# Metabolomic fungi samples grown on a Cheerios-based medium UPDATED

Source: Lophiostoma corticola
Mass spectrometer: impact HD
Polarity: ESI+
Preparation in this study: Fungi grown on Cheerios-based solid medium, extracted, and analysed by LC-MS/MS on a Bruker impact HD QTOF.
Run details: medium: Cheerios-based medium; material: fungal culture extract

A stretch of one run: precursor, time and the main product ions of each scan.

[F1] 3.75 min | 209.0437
{"mz": [209.0451,136.0147,138.0294,166.0250,179.0324,181.0515,108.0198,151.0383,137.0204,123.0051,135.0068,122.0390,150.0301,121.0268,149.0235,95.0134,166.0710,126.0331,167.0268,123.0464,107.0817,141.0211,184.0293],
 "int": [100.0,95.4,72.6,67.2,28.4,27.6,26.8,19.1,12.5,12.4,10.7,9.6,9.0,8.5,7.6,7.5,6.5,5.6,5.6,5.2,5.0,4.9,4.5]}

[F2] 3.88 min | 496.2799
{"mz": [419.2320,479.2550,496.2795,420.2353,480.2566,436.2599,142.0850,123.0408,176.1451,421.2427,267.1234,437.2561,209.0789,193.0800,179.1038,181.0835,251.1201,451.2576,268.1286,461.2455,223.0933,235.0956,481.2750,325.1528,251.0875,249.1141,188.1453,280.1263],
 "int": [100.0,45.2,30.1,25.8,15.2,8.5,6.4,5.9,5.5,5.2,4.2,3.8,3.7,3.5,3.4,3.4,3.3,3.3,3.0,3.0,2.9,2.7,2.5,2.5,2.4,2.4,2.4,2.4]}

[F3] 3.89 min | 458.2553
{"mz": [193.0714,207.0641,385.2022,458.2556,390.1941,194.0729,386.2042,198.1270,266.1882,165.0760,211.0883,417.1904,334.1266,177.0544,322.1321,197.1108,191.0560,440.2349,391.1947,123.0403,123.0796,192.0638,399.2123,183.0953,255.1205,196.1128,169.0846,125.0977],
 "int": [100.0,45.7,39.1,15.1,13.7,12.6,10.5,10.2,7.6,6.7,6.5,6.1,5.4,4.8,4.4,4.3,3.9,3.8,3.7,3.6,3.5,3.5,3.5,3.1,3.1,3.1,3.1,2.8]}

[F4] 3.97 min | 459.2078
{"mz": [385.2023,386.2040,207.0650,245.0773,457.2615,185.1053,159.0885,123.0410,387.2070,201.1032,181.0854,197.1085,381.1966,173.0958,399.2148,440.2383,198.1132,183.0581,197.0781,139.0715,183.0910,135.0802,269.1388,238.1445,119.0849,193.0690,97.0652,324.1607],
 "int": [100.0,19.9,16.0,14.6,13.1,9.9,9.9,8.8,7.8,7.1,7.0,7.0,6.9,6.6,6.6,6.2,6.1,5.9,5.8,5.2,4.3,4.1,4.0,3.9,3.9,3.9,3.7,3.7]}

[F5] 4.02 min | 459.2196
{"mz": [385.2015,386.2068,185.1058,457.2629,198.1165,159.0923,399.2169,123.0392,181.0824,135.0797,138.0617,197.1094,179.1033,137.0566,197.0793,183.0910,182.0895,99.0454,109.0639,199.1235,121.0630,189.1280,440.2385,137.0987,137.1329,123.0808,325.1569,329.1572],
 "int": [100.0,30.2,15.6,11.0,9.3,8.3,6.7,6.1,5.8,5.6,5.6,5.4,5.0,5.0,4.9,4.8,4.7,4.6,4.5,4.4,4.3,4.1,4.1,4.0,4.0,3.9,3.9,3.8]}

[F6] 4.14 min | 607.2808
{"mz": [607.2803,137.0570,197.0763,123.0401,341.1588,269.1347,181.0830,123.0783,237.1118,255.1160,251.1295,180.1029,135.0786,209.0775,267.1236,141.0884,195.0955,121.1009,321.1601,403.1927,177.0861,327.1485,402.1152,364.1652,183.0597,271.1090,345.1518,400.1009],
 "int": [100.0,11.1,9.6,9.4,7.6,7.4,6.8,6.7,6.4,5.8,5.4,5.1,5.0,5.0,4.9,4.8,4.6,4.4,4.4,4.3,4.2,4.2,4.2,4.1,4.0,4.0,3.9,3.8]}

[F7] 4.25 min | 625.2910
{"mz": [625.2905,622.0292,607.2807,623.0315,608.2776,540.0036,488.2380,400.1040,609.2899,477.9885,237.1060,541.0087,181.0834,123.0394,558.0211,399.0913,209.0771,489.2484,123.0819,179.1044,137.0557,195.1018,267.1186,169.0910,207.0987,281.1375,295.1128,401.1119],
 "int": [100.0,68.1,34.9,16.2,12.4,10.9,6.1,6.0,3.4,3.3,3.0,3.0,2.8,2.8,2.7,2.5,2.4,2.3,2.2,2.2,2.2,2.0,1.8,1.6,1.6,1.6,1.6,1.5]}

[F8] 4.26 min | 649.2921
{"mz": [649.2900,589.2667,253.1405,123.0394,195.0975,251.1232,339.1135,400.1058,590.2669,255.1242,253.1017,193.0833,647.3231,399.0996,323.1392,207.1008,95.0842,329.1619,255.0793,311.1430,295.1501,209.0787,137.0554,341.1489,351.1756,255.1555,295.1168,179.0663],
 "int": [100.0,18.1,11.1,10.6,9.8,8.9,6.7,6.3,5.8,5.1,4.9,4.8,4.8,4.3,4.2,4.2,4.0,3.8,3.8,3.8,3.5,3.5,3.4,3.4,3.4,3.3,3.3,3.2]}

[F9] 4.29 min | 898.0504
{"mz": [511.3246,426.2693,369.2508,765.4843,497.3088,412.2557,512.3253,284.1982,581.3648,482.3044,766.4948,666.4163,427.2717,369.1910,370.2575,667.4276,199.1424,413.2585,652.3387,355.2320,499.3023,285.1317,582.3715,123.0770,498.3062,454.3035,765.4016,483.3081],
 "int": [100.0,49.2,25.7,20.5,20.2,20.1,18.9,17.2,15.1,14.4,12.8,10.8,9.4,8.3,8.2,7.1,7.0,6.3,5.8,5.6,5.3,5.1,5.1,4.9,4.9,4.7,4.7,4.6]}

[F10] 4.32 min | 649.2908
{"mz": [649.2924,589.2715,590.2722,137.0569,123.0409,400.1057,181.0819,123.0786,197.0762,165.0902,591.2774,255.1205,370.1885,137.0937,309.1319,167.0717,349.1600,323.1472,399.1028,251.1241,253.1041,387.1973,223.0942,329.1531,414.2220,647.3681,97.0653,221.1079],
 "int": [100.0,22.6,7.0,3.5,3.3,2.6,2.2,2.1,2.1,1.8,1.8,1.8,1.7,1.6,1.3,1.3,1.3,1.3,1.3,1.2,1.2,1.2,1.2,1.2,1.1,1.1,1.1,1.1]}

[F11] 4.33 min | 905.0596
{"mz": [511.3219,426.2720,369.2516,512.3287,383.2090,518.2131,284.1947,765.4939,427.2725,666.4215,581.3684,766.4971,454.2984,482.2967,384.2103,513.3352,137.0553,483.3219,370.2503,893.5286,519.2133,397.2861,531.2444,582.3721,667.4169,903.4474,253.1030,298.2160],
 "int": [100.0,70.6,32.1,31.9,24.2,22.2,19.9,16.7,15.9,14.1,13.7,13.4,10.2,9.0,7.3,7.2,7.2,6.3,6.3,6.3,6.0,5.4,5.3,5.3,5.3,5.2,5.2,5.1]}

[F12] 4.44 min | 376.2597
{"mz": [376.2599,302.1858,292.2020,209.1279,293.1882,275.1758,218.1284,303.1894,208.1439,125.0699,358.2488,294.1895,126.0542,276.1785,210.1284,219.1125,274.1921,191.1180,304.1926,343.2263],
 "int": [100.0,30.6,28.5,17.2,14.9,11.1,6.7,6.2,4.7,3.2,3.1,2.6,2.4,2.3,2.2,2.0,1.6,1.4,1.0,1.0]}

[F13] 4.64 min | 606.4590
{"mz": [366.3718,408.3842,426.3893,348.3625,409.3926,251.0859,384.3820,427.4009,123.0410,444.4043,243.0290,197.0787,367.3736,211.0979,247.0612,390.3661,123.0784,341.0998,267.1237,137.0556,181.0826,275.0539,249.1100,265.1036,165.0510,249.1861,251.1306,237.0998],
 "int": [100.0,92.3,47.5,29.0,21.5,19.0,18.5,17.1,16.9,16.4,15.5,14.6,13.4,13.2,12.5,12.3,10.6,10.4,10.1,10.0,9.9,9.8,9.7,9.6,9.3,9.3,9.1,8.7]}

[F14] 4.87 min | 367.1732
{"mz": [326.1029,341.1266,106.0645,150.0567,342.1257,121.0996,312.0871,327.1088,193.0848,209.0806,164.1091,237.1122,132.0447,183.0635,298.1104,145.0986,121.0621,161.0621,123.1166,123.0810,161.1311,325.1134,135.1148,253.1053,195.0977,365.2278,149.0951,147.1169],
 "int": [100.0,85.3,25.4,14.6,12.0,8.8,8.1,7.8,6.6,6.5,6.3,5.8,5.5,5.0,4.9,4.6,4.4,3.9,3.8,3.6,3.6,3.6,3.6,3.5,3.5,3.5,3.3,3.3]}

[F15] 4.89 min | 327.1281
{"mz": [271.0595,285.0759,272.0620,286.0768,243.0634,217.0491,123.0775,259.0652,215.0704,113.0599,107.0826,325.1595,201.0564,244.0688],
 "int": [100.0,35.4,19.5,7.5,6.2,4.8,4.1,3.4,3.3,2.8,2.3,2.3,2.3,2.2]}

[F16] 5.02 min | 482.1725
{"mz": [394.1574,396.1552,395.1605,397.1521,350.0954,440.1610,404.1820,482.1736,423.1614,258.0686,352.0927,123.0401,251.1235,479.2726],
 "int": [100.0,34.5,27.5,10.3,8.7,7.3,3.8,3.3,3.2,3.1,2.6,2.5,2.3,2.1]}

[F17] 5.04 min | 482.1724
{"mz": [394.1568,396.1546,395.1606,397.1529,350.0937,237.1085,440.1653,404.1865,179.0669,136.0878,123.0821,123.0409,295.1178,352.0899,482.1740,193.0815,137.0563,177.0863,233.0635,258.0721,235.1314,123.1167,351.0968,295.1537,107.0836,165.0882,218.0363,442.1568],
 "int": [100.0,35.5,29.5,12.4,6.6,6.3,5.3,5.3,4.4,4.2,3.3,3.2,3.1,2.9,2.8,2.7,2.6,2.5,2.5,2.5,2.4,2.4,2.3,2.3,2.3,2.2,2.2,2.1]}

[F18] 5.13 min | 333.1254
{"mz": [333.1267,289.0626,213.0908,223.0159,242.0918,286.0750,275.0486,225.0285,241.0847,199.0718,225.0883,304.0893,195.0212,224.0203,254.0937,259.0521,290.0663,263.0512,228.0810,109.0984,291.0624,199.0094,237.0312,249.0704,287.0809,261.0374,288.0717,277.0510],
 "int": [100.0,52.0,37.7,32.2,30.7,25.5,23.4,19.7,19.2,17.4,15.6,15.5,14.7,13.9,13.5,13.5,13.1,13.0,12.8,12.0,11.7,11.5,11.5,11.5,11.5,11.4,11.2,11.1]}

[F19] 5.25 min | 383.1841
{"mz": [383.1862,311.2000,312.2035,267.1390,121.0990,123.0796,339.1185,255.1191,121.0625,269.1549,296.1757,225.1242,109.0991,297.1819,354.1475,123.0426,161.0959,323.1598,97.0638,312.1732,257.1421,213.1285,282.1606,95.0837,197.0766,95.0478,313.1808,253.1648],
 "int": [100.0,92.1,21.8,16.0,14.9,14.2,11.5,10.8,10.4,9.3,9.2,9.0,8.1,7.7,6.8,6.6,6.4,6.1,5.9,5.9,5.6,5.5,5.3,5.1,5.1,4.8,4.6,4.5]}

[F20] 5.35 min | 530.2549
{"mz": [530.2552,470.2343,280.0607,123.0423,471.2356,253.1086,137.0570,255.1190,281.0707,195.0990,209.0789,189.1666,197.0795,282.0735,267.1241,223.0938,253.1419,181.0804,113.0596,249.1050,165.0521,283.1140,120.0924,137.0950,343.1739,177.0885,251.1244,110.0731],
 "int": [100.0,39.6,18.4,16.3,15.3,8.3,7.8,7.2,7.2,7.1,6.4,6.1,5.9,5.6,5.1,5.0,5.0,4.9,4.8,4.6,3.9,3.7,3.6,3.5,3.5,3.4,3.4,3.3]}

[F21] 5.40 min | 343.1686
{"mz": [150.0546,106.0640,132.0432,287.0537,151.0570,107.0684,153.0890,286.0650,209.0762,95.0843,107.0487,259.0607,301.0786,123.0415,121.0985,341.1588,183.0649,288.0636],
 "int": [100.0,51.8,12.9,9.0,6.9,5.3,3.4,3.4,3.0,2.6,2.6,2.6,2.5,2.2,2.2,2.1,2.1,2.1]}

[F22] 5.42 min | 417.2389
{"mz": [150.0545,132.0459,106.0642,123.0409,151.0603,209.0758,111.0430,95.0465,95.0834,137.0947,111.0783,139.0742,149.0952,415.2797,119.0868,206.1225,152.0632,269.0891,93.0720,201.1254,169.0837,123.1170,113.0603,195.1357,359.2598],
 "int": [100.0,12.9,12.4,12.1,10.7,8.1,6.8,6.4,5.9,5.8,5.7,5.6,5.0,4.9,4.6,4.6,4.3,4.0,3.9,3.7,3.5,3.4,3.3,3.1,3.1]}

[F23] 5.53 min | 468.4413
{"mz": [368.3525,311.2944,468.4417,369.3567,328.3222,102.0905,312.2978,123.1163,329.3226,85.0637,84.0796,313.3046,370.3568,81.0701,412.3792,133.0849,209.0782],
 "int": [100.0,65.3,51.5,27.5,15.4,14.1,10.7,4.3,3.6,3.1,2.7,2.6,2.5,2.5,2.4,2.3,2.1]}

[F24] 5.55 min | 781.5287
{"mz": [781.5297,184.0724,123.0400,181.0826,137.0565,209.0760,311.1486,295.1138,277.1059,353.1607,383.2559,253.1037,307.1529,465.2582,523.2809,115.0738,197.0764,171.1052,369.1591,425.2137,193.0833,295.1512,195.0993,281.1339,693.4719,235.1274,409.1837,365.1964],
 "int": [100.0,77.2,22.1,17.9,14.9,9.7,9.1,9.0,8.9,8.7,8.6,8.4,8.1,7.8,7.6,7.4,7.1,6.9,6.8,6.6,6.5,6.5,6.3,6.3,6.3,6.2,6.2,6.1]}

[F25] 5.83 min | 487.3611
{"mz": [487.3607,209.0775,123.0405,223.0938,123.0787,181.0834,305.1606,137.0951,121.1033,115.0755,97.0639,237.1092,197.0735,109.0635,485.2961,267.1242,239.0918,139.0766,485.1169,163.0744,137.0585,433.2928,182.0912,277.1060,333.2063,371.2454,153.0530,181.0433],
 "int": [100.0,5.9,4.6,3.5,3.1,2.4,2.0,1.9,1.7,1.6,1.6,1.5,1.5,1.5,1.4,1.4,1.4,1.3,1.3,1.1,1.1,1.1,1.0,1.0,1.0,1.0,1.0,1.0]}

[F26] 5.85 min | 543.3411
{"mz": [407.2408,543.3409,408.2427,487.2798,209.0775,409.2449,123.0419,195.0992,151.0705,237.1117,267.1192,253.1091,232.1310,255.1195],
 "int": [100.0,74.4,15.2,5.3,4.0,3.5,3.5,3.1,2.7,2.6,2.6,2.5,2.3,2.1]}

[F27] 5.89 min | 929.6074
{"mz": [476.2978,474.2820,477.3005,475.2847,478.3055],
 "int": [100.0,32.6,27.3,10.9,3.3]}

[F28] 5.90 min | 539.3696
{"mz": [407.2408,321.1801,395.2552,181.0833,317.1487,209.0750,322.1818,195.1015,245.1633,123.0411,339.1923,291.1545,279.1539,408.2446,137.0556,237.1066,224.0963,289.1548,295.1076,243.1462,123.0798,293.1791,295.1512,193.0844,97.0618,318.1518,235.1296,396.2617],
 "int": [100.0,35.8,11.0,6.2,5.8,5.4,5.2,5.1,4.6,4.5,4.2,3.9,3.8,3.7,3.7,3.6,3.6,3.5,3.3,3.2,3.2,3.1,3.1,3.0,3.0,2.9,2.9,2.9]}

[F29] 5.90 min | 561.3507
{"mz": [561.3510,195.0987,559.3897,123.0795,193.0821,197.0797,95.0839,283.1000,209.0777,235.1291,123.0407,139.0745,297.1339,159.0417,313.1587,295.1140,362.1649,391.2460,341.1591,534.3391,181.0841,305.1402,255.1155,295.1428,375.2108,249.1083,559.3105,389.2360],
 "int": [100.0,14.0,13.5,13.1,12.5,12.1,10.6,8.8,8.5,8.5,8.3,8.3,8.3,8.1,7.6,7.6,7.6,7.6,7.2,7.0,6.8,6.8,6.6,6.6,6.5,6.3,6.3,6.2]}

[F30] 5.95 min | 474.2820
{"mz": [474.2833,123.0420,151.0750,418.2193,420.2371,123.0826,255.1224,137.0585,153.0914,97.0675,250.1060,197.0792,178.1204,209.0802,181.0828,211.0934,121.0653,267.1212,195.0999,113.0584,109.1019,183.0617,115.0768,180.1116,471.3273,177.0858,179.1073,109.0644],
 "int": [100.0,18.1,17.1,15.0,14.1,13.7,11.3,10.1,9.9,9.8,9.3,9.2,8.8,8.8,8.4,8.4,7.8,7.6,7.5,7.1,6.7,6.5,6.3,6.1,6.0,5.8,5.8,5.6]}
